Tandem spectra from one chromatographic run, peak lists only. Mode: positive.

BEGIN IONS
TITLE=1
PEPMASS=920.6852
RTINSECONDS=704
189.1532 10
215.1639 16
305.2556 6
307.2751 7
308.2669 7
310.2799 10
312.1169 8
334.1667 6
337.2762 6
356.0875 7
359.0424 8
362.1645 7
429.0950 7
431.2856 7
460.2314 7
503.1086 9
505.2849 12
523.3898 7
605.4011 6
798.4723 6
818.5752 8
836.6921 6
858.2070 8
902.4219 7
918.5217 8
918.6490 12
918.7441 7
920.6813 100
END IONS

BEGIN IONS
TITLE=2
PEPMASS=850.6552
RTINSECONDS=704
209.0350 9
223.0929 11
225.0419 10
235.1611 9
247.2002 11
283.2570 9
299.0600 7
303.0279 11
311.2688 8
311.2941 12
355.0698 25
357.0725 7
367.1393 8
370.3101 12
371.1082 9
372.1031 10
381.2071 8
445.1169 12
678.5948 10
719.3909 9
719.5500 8
723.3646 11
727.4996 12
729.3365 7
733.3790 13
789.4786 19
790.4883 11
850.6458 100
END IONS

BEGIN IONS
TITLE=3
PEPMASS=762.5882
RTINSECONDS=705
181.0543 13
198.9763 17
218.1993 14
234.1427 16
255.0836 12
262.1444 14
265.2611 12
275.0838 12
276.1052 16
324.1336 18
327.0830 13
401.2197 20
448.3402 19
453.2158 55
499.3641 16
501.3922 12
527.3677 15
528.3706 13
579.3660 100
580.3674 23
621.4035 29
624.4509 12
650.4535 72
651.4681 16
705.5021 89
705.5692 21
706.5045 24
759.5761 12
END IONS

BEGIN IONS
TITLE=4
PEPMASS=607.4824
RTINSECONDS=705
173.1443 8
193.1012 16
212.0210 9
215.0449 100
216.0555 28
271.1125 52
272.1089 8
285.0214 9
310.3118 16
311.3140 8
325.3263 13
350.3459 7
356.0657 6
358.3144 7
378.4063 6
396.3880 7
411.2869 7
439.4080 11
507.3273 7
529.2646 10
566.9737 6
587.4258 7
604.5302 7
605.3395 7
605.3879 13
605.4268 13
605.5065 10
605.5577 10
END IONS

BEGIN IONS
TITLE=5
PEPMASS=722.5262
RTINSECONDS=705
283.2707 3
307.2576 2
311.3004 4
323.2651 2
327.0761 8
328.0818 6
377.1875 3
439.2039 3
452.2054 2
453.2180 59
453.2718 3
453.8126 2
454.2249 7
467.2250 3
475.2743 2
579.3572 100
580.3607 33
581.3646 13
593.3685 5
593.4066 3
594.3759 4
705.4984 78
706.5005 44
707.5057 10
719.5078 8
719.5831 2
720.1649 3
720.5187 3
END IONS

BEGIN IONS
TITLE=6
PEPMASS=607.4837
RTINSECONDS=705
197.0427 10
215.0459 100
216.0511 7
271.1075 78
271.2276 8
272.1149 13
289.1229 4
311.3099 6
314.2406 11
333.2967 7
347.1668 7
353.2410 7
354.2502 8
356.1588 7
365.2287 6
371.1106 7
407.4063 6
441.3607 5
505.4261 7
565.2551 7
604.4443 8
604.5059 9
604.5404 15
605.5092 12
END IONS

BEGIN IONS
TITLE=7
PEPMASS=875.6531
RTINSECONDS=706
253.2326 5
293.2504 4
307.2730 9
308.2611 9
309.2731 6
309.3212 6
310.2812 7
381.2042 4
396.3070 4
442.2881 4
488.3059 4
561.3540 3
565.1500 3
583.4674 3
593.2700 4
594.2675 5
705.5356 4
787.4714 3
789.5310 4
804.0466 4
831.6497 4
844.0869 3
846.5941 5
853.6243 3
871.5732 3
873.5691 5
873.6436 8
875.6583 100
END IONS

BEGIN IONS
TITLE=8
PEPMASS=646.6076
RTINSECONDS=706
201.0362 24
259.2147 11
282.2731 12
307.0691 10
333.3065 17
351.2860 9
355.2559 9
357.0200 11
364.3584 100
365.3604 20
366.3600 11
369.3115 17
375.1075 11
379.0032 17
387.3324 14
391.2899 9
399.2490 9
404.3876 9
405.3807 12
419.2013 11
429.2734 9
523.3040 9
532.4545 12
550.5508 9
633.5403 10
642.5760 11
643.6207 16
644.6111 9
END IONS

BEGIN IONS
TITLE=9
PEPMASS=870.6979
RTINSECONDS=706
191.1799 2
207.2157 3
233.1528 2
305.2187 3
305.2483 3
307.2636 75
307.3159 3
307.8233 2
308.2631 18
309.2785 100
309.3344 3
310.2802 32
316.1476 3
351.3105 2
352.2865 2
358.0626 3
373.1005 4
397.3401 3
441.3539 2
442.3642 3
593.2756 5
595.2975 3
602.4149 3
741.5039 3
788.2646 2
803.5504 2
810.4690 2
811.4623 2
END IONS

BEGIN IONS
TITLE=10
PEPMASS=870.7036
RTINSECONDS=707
175.1618 5
189.1655 2
225.1839 2
245.2297 6
265.2554 5
289.2467 2
291.2785 3
307.2637 85
308.2665 26
309.2795 100
310.2828 27
311.2891 4
331.7593 2
350.3160 2
351.2920 2
353.3006 5
390.3436 2
407.1802 2
421.1670 2
439.3422 2
529.3461 2
553.9993 2
593.2596 2
594.2946 2
720.3262 3
810.4694 4
867.6653 2
868.5908 2
END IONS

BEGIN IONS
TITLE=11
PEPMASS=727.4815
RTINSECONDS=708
189.1632 1
197.0886 1
221.2247 2
224.9991 2
255.2321 2
271.1177 3
291.2235 1
309.2814 2
311.2917 3
417.3120 1
454.2184 3
494.3586 1
579.3310 2
580.3527 3
581.3627 4
587.5198 1
615.5092 2
618.5139 1
684.4499 1
685.4253 2
688.4999 1
693.5879 1
706.5074 4
707.4564 1
707.5115 1
724.5845 2
725.4001 1
727.4813 100
END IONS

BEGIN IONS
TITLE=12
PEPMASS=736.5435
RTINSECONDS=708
341.2696 4
363.3463 4
364.3487 5
377.1748 4
379.1847 4
411.3579 5
453.2186 20
454.2329 7
467.2472 9
469.2372 5
493.2381 5
500.3943 5
540.3458 6
548.4838 4
579.2925 5
579.3597 29
580.3661 8
593.3734 46
594.3804 35
623.3847 4
676.5954 21
677.6031 9
719.5177 100
720.5212 35
721.5107 10
733.4824 7
733.5656 5
733.6210 5
END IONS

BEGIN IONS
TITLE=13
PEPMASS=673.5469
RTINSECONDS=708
209.1291 12
217.1965 6
231.0721 12
233.1394 12
243.2087 7
284.1780 8
309.2701 7
373.2696 8
374.2749 9
386.3393 7
391.2150 8
395.1328 7
395.3311 6
397.1618 7
452.2860 8
503.4501 6
531.2850 6
542.3542 9
559.4666 15
560.4894 8
587.5413 7
615.4872 7
630.4781 6
635.2674 7
656.5160 6
670.5616 7
671.4175 7
673.5513 100
END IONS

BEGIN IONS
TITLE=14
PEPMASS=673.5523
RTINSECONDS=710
215.0443 10
241.0629 9
271.1070 9
283.2579 9
289.2103 8
308.3000 9
319.1032 10
323.2967 7
364.3235 8
365.2253 7
367.4186 8
386.3305 13
454.3956 7
528.3735 13
552.5157 8
559.4636 7
561.4731 10
564.5164 11
581.3874 9
618.5856 8
638.4631 8
655.5392 16
656.5182 12
670.5032 8
670.6113 16
671.4131 6
671.4897 12
673.5492 100
END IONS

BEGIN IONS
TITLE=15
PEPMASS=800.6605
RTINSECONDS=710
182.2052 15
195.0668 10
220.1205 12
271.1106 10
281.2482 28
283.2644 93
284.2675 31
290.2108 12
307.2615 57
308.2655 20
331.2456 11
333.2379 12
453.2123 18
471.2721 12
511.3849 13
520.3887 11
557.2885 22
582.3896 11
583.2986 28
661.3561 33
675.4302 12
683.4280 87
705.4912 11
709.4241 28
710.4448 14
741.4958 36
787.4838 100
788.5021 16
END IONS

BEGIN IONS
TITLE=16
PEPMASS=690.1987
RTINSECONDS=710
221.0829 14
225.0450 18
226.0457 40
239.0957 23
240.0930 14
241.0933 30
270.9773 13
287.0071 13
301.0593 28
342.0187 11
343.0134 20
344.0175 28
345.0095 11
355.0695 21
356.0700 26
357.0695 48
358.0663 35
359.0293 53
360.0291 69
361.0261 100
362.0251 60
363.0281 16
421.9887 12
430.0873 26
431.0897 31
432.0903 31
433.0808 18
477.0003 13
END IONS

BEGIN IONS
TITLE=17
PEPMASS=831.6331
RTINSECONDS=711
226.1868 2
227.0182 2
230.0711 2
233.1134 3
285.1010 5
286.0968 2
301.0616 2
307.2646 3
308.2681 2
309.2813 5
310.2757 2
424.8966 2
455.3185 2
483.3270 2
533.4173 2
623.2710 1
647.5681 1
649.4907 2
685.5247 3
766.1458 2
769.5848 1
775.6736 2
787.5081 1
797.7979 1
816.9692 2
829.4661 3
829.6443 2
831.6327 100
END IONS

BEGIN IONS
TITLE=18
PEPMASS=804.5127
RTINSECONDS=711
283.2658 6
284.2645 6
285.2698 5
308.2662 9
309.2663 6
454.2169 9
479.2336 6
557.2714 11
558.2890 8
579.3567 12
583.2834 12
584.2977 10
605.3680 5
683.4190 100
684.4249 58
685.4326 14
709.4366 25
710.4372 19
720.5063 6
735.4922 4
741.4794 8
748.5396 4
787.4788 60
787.5581 5
788.4981 25
789.5229 5
801.5784 6
802.5357 11
END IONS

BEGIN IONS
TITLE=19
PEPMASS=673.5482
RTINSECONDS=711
193.0965 16
249.1511 17
271.1054 22
307.1476 14
307.1754 13
335.0001 13
338.3472 13
364.3558 18
391.3017 14
391.4369 11
395.3266 24
397.3462 13
405.0531 17
472.3849 11
504.2944 30
528.3806 17
529.3068 11
536.4439 14
559.4715 32
560.4866 10
578.4916 17
593.3065 12
613.5153 14
629.4683 16
654.4278 11
656.5245 19
671.4307 12
673.5525 100
END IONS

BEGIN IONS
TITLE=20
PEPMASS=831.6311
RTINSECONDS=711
194.9945 1
197.0737 1
218.1604 1
223.0999 1
235.9137 1
261.2198 1
267.0865 1
285.0987 1
286.1072 1
303.0997 1
307.2603 3
308.2655 3
309.2780 3
310.2869 1
312.2972 1
416.0425 1
515.2875 1
629.3352 1
663.4821 1
668.5383 1
705.4978 1
706.4942 1
747.6168 1
816.9881 1
819.8470 1
828.4547 1
829.3671 1
831.6301 100
END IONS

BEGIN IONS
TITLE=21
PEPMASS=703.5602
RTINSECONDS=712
251.0438 14
271.0876 13
299.0575 11
304.2613 12
327.0722 21
355.0747 28
356.0761 13
359.0295 27
359.3037 15
377.1884 18
377.3210 48
378.2969 24
391.3002 15
395.3227 33
395.4077 11
437.1895 19
453.2169 100
454.2186 16
472.2985 14
579.3551 59
589.4692 18
616.4520 12
626.9012 14
641.5872 13
700.5645 13
700.6140 12
701.5802 17
703.5646 90
END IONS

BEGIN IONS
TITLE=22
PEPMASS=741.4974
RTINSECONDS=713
173.1331 1
201.1613 1
279.0715 1
283.2613 1
318.2375 1
328.0826 1
334.3070 1
347.2211 1
383.2600 1
394.3089 1
454.2120 1
487.2446 1
563.5018 1
564.5335 1
579.3660 1
580.3636 2
594.3756 3
599.4943 1
600.5030 1
603.5316 1
720.5196 2
721.5129 3
722.5298 2
726.3244 1
737.6299 1
739.4838 1
739.6021 2
741.4971 100
END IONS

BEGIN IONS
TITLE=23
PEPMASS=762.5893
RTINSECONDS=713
194.1186 3
264.1210 4
319.2704 3
353.2594 3
399.3210 3
401.2389 7
408.2067 4
454.2183 5
474.9997 4
492.3215 5
498.3680 8
500.3967 4
527.3643 13
538.3346 3
551.5650 4
579.3597 6
580.3606 7
591.2565 3
621.4160 5
650.4576 16
651.4655 6
652.4668 6
705.5002 17
706.5085 7
719.5565 3
723.5379 3
747.5398 5
762.5894 100
END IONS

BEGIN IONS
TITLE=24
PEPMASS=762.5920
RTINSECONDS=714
236.1485 3
251.0521 3
262.1392 4
273.2523 3
307.2632 4
308.2696 3
311.3022 3
343.3171 3
400.9758 3
401.2260 4
500.3841 4
501.3850 3
527.3637 12
528.3727 3
539.4365 3
579.3604 4
580.3673 6
606.4654 4
632.4647 3
650.4614 11
650.5616 4
651.4625 5
705.4962 6
728.5624 3
758.6783 3
759.6216 4
760.5114 3
762.5912 100
END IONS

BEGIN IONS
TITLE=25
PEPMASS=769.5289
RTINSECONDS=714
195.0044 20
311.2939 19
341.2539 8
353.1959 7
453.2274 7
455.2314 7
463.3370 7
490.2634 7
528.3841 11
530.3696 7
579.5333 7
586.2971 8
604.5332 15
611.5065 7
622.4404 7
642.4254 8
651.5236 9
701.5867 9
713.5389 9
723.4932 9
724.5184 13
727.5140 15
728.5002 10
741.5629 10
756.6241 10
767.4693 10
767.5476 17
769.5278 100
END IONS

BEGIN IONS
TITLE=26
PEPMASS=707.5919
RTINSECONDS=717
217.1039 10
245.2255 11
294.2680 11
296.1539 9
327.0778 20
359.3034 55
367.2736 9
371.1180 10
377.3181 80
378.3130 62
379.3091 27
395.3242 100
396.3288 46
411.3245 9
413.3434 21
453.2198 18
513.9283 9
563.4971 10
579.3592 35
580.3776 17
604.4662 9
673.5464 9
704.5729 16
704.6323 9
705.5031 16
705.5578 13
705.6005 20
707.5913 60
END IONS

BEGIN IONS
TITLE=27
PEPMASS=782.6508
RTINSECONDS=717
199.1130 4
244.1629 5
245.2243 3
288.0063 4
294.2081 4
300.1296 4
307.2642 77
308.2661 15
309.2776 100
310.2821 24
382.3037 4
389.2540 4
434.3461 4
485.2645 4
505.3314 4
579.3393 4
580.3608 4
593.3712 10
594.3752 7
612.3986 4
620.2114 4
719.5012 5
720.5202 6
727.5296 3
741.4924 17
742.5084 6
779.2382 5
780.6628 4
END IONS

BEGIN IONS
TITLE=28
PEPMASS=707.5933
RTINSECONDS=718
201.0269 7
263.2329 11
280.2596 14
305.1501 9
327.0908 12
359.2964 19
360.3127 18
377.3138 100
378.3006 49
393.3085 8
395.3256 63
395.3986 9
396.3297 22
422.4591 8
425.2829 8
454.2211 11
575.4895 8
579.3596 27
580.3622 13
589.4764 12
590.4825 9
671.4265 8
688.5305 8
703.5544 7
704.5746 17
704.9650 8
705.4904 13
707.5987 48
END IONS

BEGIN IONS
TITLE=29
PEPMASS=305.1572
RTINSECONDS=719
212.2343 13
246.1240 11
279.9005 5
287.1201 7
305.1584 100
END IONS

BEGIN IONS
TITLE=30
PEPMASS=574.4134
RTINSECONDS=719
166.9850 4
203.1778 7
216.1371 4
376.3514 5
377.3230 5
379.1692 3
404.3940 5
410.3476 4
433.3860 3
459.2286 2
474.4601 4
489.4018 8
498.4774 4
543.5421 7
556.4037 3
556.4625 3
572.4675 2
572.5103 12
574.4146 100
END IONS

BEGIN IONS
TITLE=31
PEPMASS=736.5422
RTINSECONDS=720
219.1766 4
236.1627 5
247.2075 4
327.0759 5
368.3423 4
377.1840 4
426.2502 4
453.2198 38
454.2226 9
467.2353 13
468.2501 5
523.4570 3
547.4798 3
549.4853 3
579.3652 38
580.3607 18
580.3962 8
593.3774 71
594.3801 34
595.3816 4
719.5153 100
720.5189 59
721.5303 10
733.3826 5
733.5129 3
733.6089 4
734.4754 7
736.5357 3
END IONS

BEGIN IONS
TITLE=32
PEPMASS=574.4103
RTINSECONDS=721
167.9851 4
168.9938 3
318.2758 2
345.2317 5
361.2766 7
369.2400 4
373.1973 3
409.0982 6
413.2215 5
436.4861 5
444.3530 3
456.4196 4
464.3741 5
473.9488 2
491.4425 2
512.4427 6
529.3604 5
554.4814 3
571.4077 9
572.3579 3
572.4026 2
572.5085 10
574.4081 100
END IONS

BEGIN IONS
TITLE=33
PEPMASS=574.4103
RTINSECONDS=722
167.9974 3
202.1696 3
212.1168 3
244.2208 5
266.2062 2
301.1471 3
305.2043 4
313.2544 3
336.2786 3
373.1838 4
393.0326 3
400.0789 3
402.2945 6
413.3467 3
432.3779 2
489.2617 4
505.5188 3
546.4474 4
555.3154 4
556.4412 3
557.4064 2
557.4816 3
559.5281 3
571.5341 3
572.1241 2
572.5215 7
572.5903 2
574.4115 100
END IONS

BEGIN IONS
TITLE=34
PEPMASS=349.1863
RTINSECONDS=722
222.0872 10
244.1049 10
247.9104 7
291.1634 5
331.1657 10
347.1594 9
347.2092 13
349.1830 100
END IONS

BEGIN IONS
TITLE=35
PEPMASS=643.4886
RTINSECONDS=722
179.0715 15
201.0313 100
202.0321 18
232.1266 13
269.2602 18
279.0829 20
294.0911 17
299.0598 15
302.2208 21
313.1903 19
314.1855 14
350.1642 24
359.0241 20
359.3159 18
364.3616 91
365.3637 30
369.3161 23
391.1755 14
455.3453 14
506.3311 21
520.3845 19
527.2741 14
527.4401 21
608.4117 14
640.5627 16
641.5213 60
641.5820 19
643.4975 30
END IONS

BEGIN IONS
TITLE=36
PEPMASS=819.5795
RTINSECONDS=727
184.0695 20
198.9752 31
262.2198 18
314.0599 18
319.2479 18
336.9345 18
351.3032 33
439.2232 25
491.1746 17
547.1991 17
574.5138 23
577.5139 22
604.2953 24
643.4993 23
645.4992 26
697.4429 24
748.4936 24
749.5084 21
751.4426 38
751.5634 25
753.5833 21
756.3508 19
760.4944 26
762.4977 100
763.5303 48
780.3769 18
800.5993 18
802.5231 21
END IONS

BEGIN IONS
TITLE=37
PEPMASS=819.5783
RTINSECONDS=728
184.0682 96
198.9716 98
210.9746 51
226.9651 69
227.9094 46
247.1068 65
307.2827 52
343.2275 49
346.8610 58
359.9810 47
420.8810 82
430.9117 45
461.8145 50
476.1731 51
489.1859 56
544.4709 53
569.7628 60
576.5292 59
591.4865 70
695.5359 52
749.4948 70
751.4371 92
751.5483 100
762.6359 46
763.4700 52
763.5284 50
817.5347 62
817.6368 82
END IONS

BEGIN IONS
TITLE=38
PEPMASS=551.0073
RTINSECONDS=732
205.0261 74
234.1508 65
271.0157 76
305.0649 51
326.0869 66
348.8141 54
354.1326 73
367.4464 51
385.4526 67
397.9695 59
407.7910 62
431.6812 79
432.4739 66
433.4521 96
433.9464 52
441.4572 55
449.9966 75
451.4735 66
453.9639 64
455.4745 100
458.1339 49
460.8722 53
471.9797 49
487.2347 61
496.0523 81
506.7897 51
529.2152 53
545.9529 63
END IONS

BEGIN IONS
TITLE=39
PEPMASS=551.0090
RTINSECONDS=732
215.0209 55
229.9662 61
229.9882 67
256.8499 63
297.7780 60
320.1673 83
330.8481 55
341.9316 89
355.1896 64
366.7205 66
382.4507 59
397.9645 89
404.6991 59
422.8034 58
430.8910 74
455.1671 84
462.9864 100
466.2525 67
471.9837 82
481.4739 88
485.2422 67
485.2948 64
488.4725 61
495.9384 55
496.0779 84
498.4660 60
510.9952 86
548.4487 55
END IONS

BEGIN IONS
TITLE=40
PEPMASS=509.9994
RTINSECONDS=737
202.1044 22
202.9459 25
250.9406 30
255.0755 34
270.8535 25
280.0112 27
321.9762 32
323.8710 26
353.0456 26
360.8211 20
368.9571 22
373.8533 27
374.2875 30
386.4779 100
395.4761 55
397.4856 29
405.7840 19
406.4814 25
409.7820 23
424.4882 28
433.4792 31
435.8696 30
442.9860 41
454.7628 23
467.2295 21
469.0513 34
472.7212 30
487.7227 21
END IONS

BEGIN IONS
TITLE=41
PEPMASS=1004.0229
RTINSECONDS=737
209.9747 15
230.8833 12
250.9384 10
279.0924 9
287.8752 15
302.9632 17
334.9798 10
342.9825 10
372.9756 11
446.2418 14
623.3156 17
650.5952 19
690.8054 14
708.9757 12
726.0266 9
742.7964 11
760.7621 14
788.2892 9
789.4457 13
790.3206 9
804.9454 11
854.4548 10
921.9979 14
923.0321 13
943.9953 100
944.9871 32
995.9197 10
996.2894 12
END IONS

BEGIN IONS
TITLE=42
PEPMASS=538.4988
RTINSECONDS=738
282.9103 58
291.8790 51
313.8216 53
318.7931 42
336.3487 46
339.8557 57
376.7818 43
400.8184 58
403.3006 43
411.3228 59
416.2496 47
420.5179 41
430.7558 65
436.9247 46
438.6851 53
440.8892 48
449.7549 52
451.4907 100
453.9637 49
464.7567 49
467.2327 59
474.8853 57
480.9841 54
497.7846 55
498.8643 52
498.9964 46
501.1656 48
502.4225 49
END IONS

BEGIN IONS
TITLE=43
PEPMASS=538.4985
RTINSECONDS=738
188.9207 100
214.9116 87
258.9714 62
299.1267 61
302.8157 73
320.8657 83
356.3104 90
410.8455 61
414.2300 66
419.7240 93
420.7496 57
424.4707 76
424.9833 63
425.8706 73
430.7928 72
430.8956 66
433.7923 62
433.9554 83
443.4289 67
451.4922 59
454.8059 66
459.2194 88
467.0268 88
482.7307 68
495.1354 72
501.7759 89
510.6812 77
535.9284 72
END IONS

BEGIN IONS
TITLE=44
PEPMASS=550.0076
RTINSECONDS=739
250.9475 71
252.9754 88
264.9617 68
304.3197 65
310.0427 100
315.1039 64
322.8419 66
330.9603 64
364.0294 66
368.9729 90
376.8274 89
394.2761 69
397.9579 61
401.0981 78
401.7065 65
426.0881 70
438.3888 67
438.4356 61
441.5147 76
443.8665 81
445.7958 68
452.7853 98
460.4753 80
473.7387 78
483.8039 84
495.9635 72
497.4826 81
545.9531 99
END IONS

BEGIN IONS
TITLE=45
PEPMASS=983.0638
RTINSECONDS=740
198.9366 8
230.8933 8
239.1063 7
248.9010 13
278.8985 7
282.9030 6
290.9260 6
335.1680 6
358.1878 6
523.0599 7
609.4512 12
640.6897 9
653.1887 6
654.2940 7
675.1946 7
703.0367 10
709.3481 8
714.0259 7
725.8737 10
779.4916 10
784.1968 13
826.0776 6
834.9768 8
850.5858 7
868.7421 7
922.0132 100
923.0098 33
924.0074 9
END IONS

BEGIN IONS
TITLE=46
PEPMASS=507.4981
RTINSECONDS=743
221.0122 49
254.8503 45
274.7963 45
311.1981 44
312.3541 56
321.9671 44
330.9658 50
336.8057 56
339.7968 54
339.9772 94
349.8579 66
369.2016 45
373.8145 47
376.4579 45
382.2451 55
395.4809 67
397.2770 51
404.4915 64
405.7240 48
415.7950 56
424.8455 56
424.9723 100
433.4812 48
477.8363 46
479.4897 77
485.1453 71
498.4905 60
498.8315 69
END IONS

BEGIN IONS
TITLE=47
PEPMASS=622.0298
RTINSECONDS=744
236.1662 9
261.8973 14
393.9587 8
400.8518 7
424.3488 8
437.3143 10
447.1379 6
448.7009 10
457.0471 14
460.1896 6
461.4099 9
467.1189 6
475.9825 9
479.2262 10
481.2538 9
488.4019 7
488.8910 7
491.8027 9
516.1835 7
519.3572 6
537.9930 8
540.0073 33
557.6655 7
558.1918 6
565.9651 6
568.6101 11
584.1771 8
622.0290 100
END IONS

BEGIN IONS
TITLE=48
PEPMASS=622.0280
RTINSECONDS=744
229.9858 6
250.9414 6
277.0700 8
286.9878 5
314.9269 6
331.9562 6
352.1299 6
367.8362 5
382.8723 6
393.7393 6
430.4355 8
446.8834 6
447.1695 7
455.9861 6
476.9178 10
477.9895 12
496.7746 6
501.4521 11
504.6848 8
505.1913 8
508.6768 7
540.0104 28
544.2045 7
555.1375 5
557.9958 6
558.0363 6
602.0187 5
622.0233 100
END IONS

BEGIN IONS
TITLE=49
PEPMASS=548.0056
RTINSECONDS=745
250.9050 51
282.8830 50
321.9313 57
322.3990 53
330.8415 69
361.2029 45
366.4410 51
366.9606 53
368.3804 51
372.8306 47
378.7879 74
381.7829 46
395.4572 64
408.2555 76
411.2025 61
421.7636 100
435.7906 50
442.2430 42
442.7814 59
446.1165 54
453.9467 93
463.0017 54
469.8248 42
475.0497 47
475.3927 55
511.2039 55
513.1138 42
523.8843 52
END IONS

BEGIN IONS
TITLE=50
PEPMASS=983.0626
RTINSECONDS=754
256.8300 3
311.3707 4
380.9094 4
407.4656 3
581.7200 4
589.7234 2
621.8177 2
621.8563 3
623.1368 3
642.9222 3
644.7551 2
668.9006 3
696.5876 3
700.6766 2
708.4343 4
730.1395 3
733.8436 5
735.4667 2
758.4733 3
762.8159 2
811.0706 3
848.5582 5
911.8655 3
921.9221 3
922.0102 100
923.0102 22
924.0135 13
943.9774 4
END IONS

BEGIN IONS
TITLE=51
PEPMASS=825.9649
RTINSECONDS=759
355.1058 8
416.9213 11
454.9447 8
473.6783 9
482.8112 7
489.1746 5
502.7537 8
508.7707 15
509.6748 9
526.2371 7
550.0304 8
566.8592 13
618.9576 7
642.9263 10
644.9799 12
646.4645 18
649.7125 7
666.6739 10
668.9668 11
680.0236 8
693.9763 11
694.7643 7
745.7311 11
770.9993 11
819.8415 13
823.0169 12
825.9738 100
END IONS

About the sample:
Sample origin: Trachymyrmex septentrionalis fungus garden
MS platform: maXis
Extract: dichloromethane/methanol
Material: fungus garden
Method: C18 reversed phase, ESI, maXis Q-TOF
Study: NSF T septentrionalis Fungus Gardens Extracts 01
